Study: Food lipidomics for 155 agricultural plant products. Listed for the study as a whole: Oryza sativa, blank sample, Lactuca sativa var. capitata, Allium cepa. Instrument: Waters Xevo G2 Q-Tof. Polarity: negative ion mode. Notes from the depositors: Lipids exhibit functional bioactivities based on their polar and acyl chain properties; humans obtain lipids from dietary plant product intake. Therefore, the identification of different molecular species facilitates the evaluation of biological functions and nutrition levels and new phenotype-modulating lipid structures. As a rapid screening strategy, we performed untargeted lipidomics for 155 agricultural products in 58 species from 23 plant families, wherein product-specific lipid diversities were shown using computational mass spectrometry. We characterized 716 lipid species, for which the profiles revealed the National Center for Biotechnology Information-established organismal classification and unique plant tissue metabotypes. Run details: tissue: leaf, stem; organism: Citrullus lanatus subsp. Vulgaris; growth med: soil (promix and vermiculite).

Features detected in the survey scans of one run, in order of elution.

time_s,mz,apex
29,121.0402,1.9e2
29,599.1431,1.9e2
29,467.9505,6.3e2
29,503.9311,3.2e2
29,263.8897,2.8e2
30,320.7167,2.7e2
30,466.9609,2.3e2
30,105.0178,2.2e2
30,404.0714,4.5e2
30,141.8687,2.2e2
30,187.8579,2.3e2
31,137.0068,2.4e2
31,180.8439,7.3e2
31,134.0344,3.2e2
31,652.0688,4.2e2
31,501.9285,4.1e2
31,322.7112,3.9e2
31,261.8935,2.3e2
32,343.0924,2.2e2
32,162.8414,3.2e2
32,503.1214,4.4e2
32,320.7165,3.7e2
32,210.9500,3.7e2
32,144.8856,2.2e2
33,158.9752,3.1e2
33,142.8793,2.6e2
33,195.8108,6.5e2
33,206.9720,2.9e2
33,578.1860,2.2e2
33,180.8379,6.5e2
33,257.8239,4.4e2
33,679.4141,3.8e2
34,322.7186,4.2e2
34,259.8190,3.1e2
34,133.0437,2.2e2
34,465.9524,4.8e2
34,199.8074,5.0e2
34,178.9796,3.0e2
34,303.9396,2.2e2
35,261.8913,2.3e2
35,324.7157,2.1e2
35,210.9520,3.0e2
35,210.9478,3.7e2
35,125.8750,3.0e2
36,180.8423,5.9e2
36,132.8652,1.9e2
36,195.8086,5.7e2
36,179.0357,3.9e2
36,343.0999,2.1e2
37,162.8386,3.2e2
37,255.8226,7.3e2
37,263.8875,2.3e2
37,342.0934,3.8e2
37,122.0347,2.1e2
38,167.8759,4.7e2
38,178.9774,3.3e2
38,125.8726,2.3e2
38,153.8707,2.2e2
38,467.9520,3.1e2
38,137.0081,4.1e2
39,341.0460,2.3e2
39,199.8024,4.4e2
39,107.0247,2.3e2
39,257.8236,4.0e2
39,322.7201,3.1e2
39,320.7206,2.8e2
39,303.9450,2.2e2
40,341.9072,2.0e2
40,243.9033,2.1e2
41,125.8754,3.2e2
41,189.8544,2.5e2
41,134.0352,2.9e2
41,144.8828,2.1e2
42,259.8210,3.2e2
42,255.8247,5.2e2
42,261.8928,5.1e2
42,467.9478,1.9e2
42,342.0942,4.1e2
42,141.8659,2.5e2
42,200.8553,1.9e2
43,136.0512,2.8e2
43,121.0374,1.9e2
43,162.8409,3.1e2
43,299.8696,2.7e2
44,257.8204,5.6e2
44,178.9776,4.4e2
44,206.9733,3.0e2
44,257.8158,3.6e2
44,109.0404,6.8e2
44,309.0818,2.0e2
44,255.8212,7.2e2
44,199.8058,4.4e2
44,320.7160,3.0e2
45,144.8805,3.6e2
45,465.9626,4.3e2
45,342.0933,3.2e2
45,134.0365,2.3e2
46,682.4286,5.2e2
46,206.9681,4.6e2
46,698.4146,3.5e2
46,318.7192,2.4e2
46,121.0411,2.2e2
47,303.9421,4.0e2
47,322.7142,3.8e2
47,109.0382,3.1e2
47,178.9757,2.2e2
47,263.8885,2.0e2
47,162.8391,2.6e2
47,465.9529,2.0e2
48,195.8111,6.6e2
48,144.8762,2.8e2
48,143.8641,2.7e2
48,305.9309,2.3e2
49,169.8765,3.8e2
49,137.0103,3.2e2
49,142.8824,2.3e2
49,187.8594,5.5e2
50,255.8249,5.9e2
50,137.0075,3.9e2
51,299.8656,3.7e2
51,342.0966,2.1e2
51,564.1884,3.4e2
51,144.9193,3.2e2
51,297.8708,2.4e2
51,206.9726,2.3e2
52,144.8790,2.8e2
52,577.1859,2.4e2
52,125.8747,2.0e2
52,144.9232,1.9e2
52,257.8185,5.4e2
52,162.8400,3.6e2
52,322.7152,3.3e2
52,243.9005,2.6e2
52,222.8321,2.1e2
53,320.7167,4.0e2
53,136.0508,2.3e2
53,180.8370,6.8e2
53,121.0379,2.2e2
53,158.9742,4.0e2
54,187.8601,2.9e2
54,107.0231,2.5e2
55,322.7153,3.7e2
55,137.0081,3.0e2
55,133.0418,5.3e2
55,178.9767,2.4e2
55,320.7152,2.6e2
56,257.8171,3.2e2
56,160.8424,2.9e2
56,145.9301,1.9e2
56,144.8810,3.1e2
56,137.0099,2.7e2
57,121.0437,2.4e2
58,671.4698,2.1e2
58,199.8052,5.1e2
58,127.8677,2.2e2
58,257.8229,4.5e2
58,162.8406,3.2e2
59,125.8717,3.8e2
59,158.9751,3.6e2
59,320.7155,3.0e2
59,121.0396,2.8e2
59,261.8925,3.3e2
59,563.1744,7.2e2
59,299.8687,2.2e2
60,137.0110,3.3e2
60,322.7176,5.2e2
60,189.8627,2.3e2
60,661.4132,2.9e2
61,109.0404,6.5e2
61,142.8780,3.1e2
61,116.0263,1.9e2
61,180.8398,5.7e2
61,322.7141,3.1e2
62,261.8913,3.8e2
62,199.8021,3.7e2
62,320.7147,3.0e2
62,223.8384,2.4e2
63,255.8230,5.8e2
63,210.9476,2.9e2
63,195.8097,6.6e2
64,243.8967,2.2e2
64,303.9410,3.8e2
64,189.8582,2.5e2
64,563.1794,6.3e2
64,207.8344,3.4e2
65,322.7150,3.2e2
65,142.8816,2.7e2
65,162.8422,4.9e2
65,160.8436,2.9e2
65,144.9237,2.8e2
66,160.8420,5.2e2
66,125.8710,2.2e2
66,305.9403,2.1e2
66,199.8053,3.8e2
66,134.0342,2.3e2
66,299.8592,4.2e2
67,341.0889,7.0e2
67,141.8694,3.2e2
67,158.9768,2.5e2
68,255.8244,4.8e2
